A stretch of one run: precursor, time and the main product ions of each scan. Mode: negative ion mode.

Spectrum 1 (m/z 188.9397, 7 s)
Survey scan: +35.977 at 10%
126.9058 100

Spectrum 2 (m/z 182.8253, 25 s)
182.8223 100

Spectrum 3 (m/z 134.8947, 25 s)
134.8951 100

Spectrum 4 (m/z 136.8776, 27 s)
136.8788 100

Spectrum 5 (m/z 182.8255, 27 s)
182.8251 100

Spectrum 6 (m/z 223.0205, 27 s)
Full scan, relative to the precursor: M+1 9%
141.0175 100
140.8718 24

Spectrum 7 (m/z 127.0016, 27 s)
126.9052 100

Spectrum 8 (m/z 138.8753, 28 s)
138.8746 100

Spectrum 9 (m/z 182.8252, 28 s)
182.8246 100
110.9853 97
180.8295 45
124.9912 19
126.9058 18

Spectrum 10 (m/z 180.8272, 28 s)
180.8270 100

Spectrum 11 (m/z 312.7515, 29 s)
138.8750 100
253.0930 60
136.8774 54
119.0368 48
101.0241 40
161.0467 34
113.0229 19
126.9078 18

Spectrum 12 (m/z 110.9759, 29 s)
110.9756 100

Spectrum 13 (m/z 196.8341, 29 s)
138.8759 100

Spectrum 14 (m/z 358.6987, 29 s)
126.9042 100
136.8779 87
138.8756 57
182.8242 27
184.8234 23

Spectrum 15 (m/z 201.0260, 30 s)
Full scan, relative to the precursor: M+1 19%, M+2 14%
118.9700 100
116.0685 79

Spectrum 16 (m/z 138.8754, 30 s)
138.8754 100

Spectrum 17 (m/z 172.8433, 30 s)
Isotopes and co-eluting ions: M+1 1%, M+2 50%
128.8920 100
172.8412 52

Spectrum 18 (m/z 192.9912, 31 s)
192.9925 100
136.8795 42
145.4659 20

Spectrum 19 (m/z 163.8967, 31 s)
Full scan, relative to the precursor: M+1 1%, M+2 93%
118.9106 100

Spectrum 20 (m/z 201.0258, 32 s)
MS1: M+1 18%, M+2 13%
157.0365 100

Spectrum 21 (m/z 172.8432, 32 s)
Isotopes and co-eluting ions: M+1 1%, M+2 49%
128.8945 100

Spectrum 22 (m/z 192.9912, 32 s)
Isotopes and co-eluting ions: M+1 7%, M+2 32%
134.9697 100
136.9638 94

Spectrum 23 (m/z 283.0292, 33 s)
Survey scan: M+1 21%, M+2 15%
201.0263 100
157.0363 21
202.0280 15
158.0373 8
160.8562 6
201.0574 5

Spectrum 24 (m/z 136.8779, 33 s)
136.8789 100

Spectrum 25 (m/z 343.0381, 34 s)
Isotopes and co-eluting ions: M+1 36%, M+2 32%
201.0261 100
138.8770 19
157.0372 12
235.9735 11
116.9708 9

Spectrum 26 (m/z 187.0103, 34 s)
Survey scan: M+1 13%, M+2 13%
141.0039 100
143.0202 64
151.0259 37

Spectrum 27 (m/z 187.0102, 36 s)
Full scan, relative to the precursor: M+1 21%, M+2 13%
141.0040 100
143.0199 100
159.0162 68

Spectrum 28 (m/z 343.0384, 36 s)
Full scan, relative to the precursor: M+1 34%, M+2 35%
201.0264 100
157.0359 24
162.9676 14
178.9797 11

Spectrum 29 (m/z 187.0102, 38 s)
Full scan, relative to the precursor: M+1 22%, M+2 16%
143.0196 100

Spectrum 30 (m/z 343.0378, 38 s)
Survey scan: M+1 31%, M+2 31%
201.0265 100
157.0349 13
202.0245 12

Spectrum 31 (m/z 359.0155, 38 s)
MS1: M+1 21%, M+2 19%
217.0035 100
173.0149 37
201.0236 37
202.0253 32
242.8823 32
177.9838 28
156.9813 27

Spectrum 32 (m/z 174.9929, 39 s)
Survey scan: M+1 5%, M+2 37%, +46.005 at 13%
132.9863 100

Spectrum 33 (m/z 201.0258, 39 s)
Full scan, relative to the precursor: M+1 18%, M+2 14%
157.0371 100
113.0453 93
174.9931 32

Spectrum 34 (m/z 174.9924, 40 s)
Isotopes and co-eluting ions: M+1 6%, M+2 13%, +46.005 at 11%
174.9950 100

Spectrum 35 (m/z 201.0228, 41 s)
157.0352 100
113.0452 36

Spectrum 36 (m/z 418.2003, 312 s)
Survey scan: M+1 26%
418.2028 100
252.7528 94
163.0861 70
254.7467 61
310.8794 58

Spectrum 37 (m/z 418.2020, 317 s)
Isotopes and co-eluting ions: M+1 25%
418.2024 100
190.0980 79
294.9070 47
254.7505 34

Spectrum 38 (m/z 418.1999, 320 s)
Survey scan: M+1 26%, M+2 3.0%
190.0979 100
418.1966 78
163.0886 38
334.8880 24
121.0284 22
113.0233 21
310.1311 21
141.0540 20

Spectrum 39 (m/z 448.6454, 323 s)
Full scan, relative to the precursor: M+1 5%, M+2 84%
206.8057 100

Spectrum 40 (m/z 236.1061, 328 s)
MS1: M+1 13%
192.1125 100

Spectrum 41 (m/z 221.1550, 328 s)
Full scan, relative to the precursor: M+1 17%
221.1548 100
220.1436 34

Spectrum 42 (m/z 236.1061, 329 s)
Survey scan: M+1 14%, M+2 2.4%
218.0948 100
192.1134 76
236.1074 60

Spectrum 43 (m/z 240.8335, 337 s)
222.0693 100

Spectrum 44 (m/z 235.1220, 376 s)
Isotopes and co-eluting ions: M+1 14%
177.0922 100
235.1203 96
149.0972 39

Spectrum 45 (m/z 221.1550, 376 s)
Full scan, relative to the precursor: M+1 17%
221.1539 100
205.1194 33
182.9234 26

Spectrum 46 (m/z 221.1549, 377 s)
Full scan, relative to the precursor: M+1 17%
221.1531 100
182.9205 27

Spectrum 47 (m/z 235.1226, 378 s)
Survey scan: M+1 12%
235.1230 100
177.0932 90
207.1392 39
149.0998 33
201.0955 26

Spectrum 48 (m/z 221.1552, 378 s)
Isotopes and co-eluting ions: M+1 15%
221.1553 100
182.9257 20

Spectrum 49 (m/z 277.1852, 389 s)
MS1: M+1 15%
277.1838 100

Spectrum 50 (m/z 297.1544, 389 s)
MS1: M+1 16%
297.1517 100
221.0692 13

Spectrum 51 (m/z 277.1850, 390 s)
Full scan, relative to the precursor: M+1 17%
277.1858 100

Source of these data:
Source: Asparagopsis taxiformis
Acquired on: Bruker timsTOF
Sample: extract: crude extract; time: Summer; material: gametophyte thalli; sampling year: 2022; temp: 24
Dataset: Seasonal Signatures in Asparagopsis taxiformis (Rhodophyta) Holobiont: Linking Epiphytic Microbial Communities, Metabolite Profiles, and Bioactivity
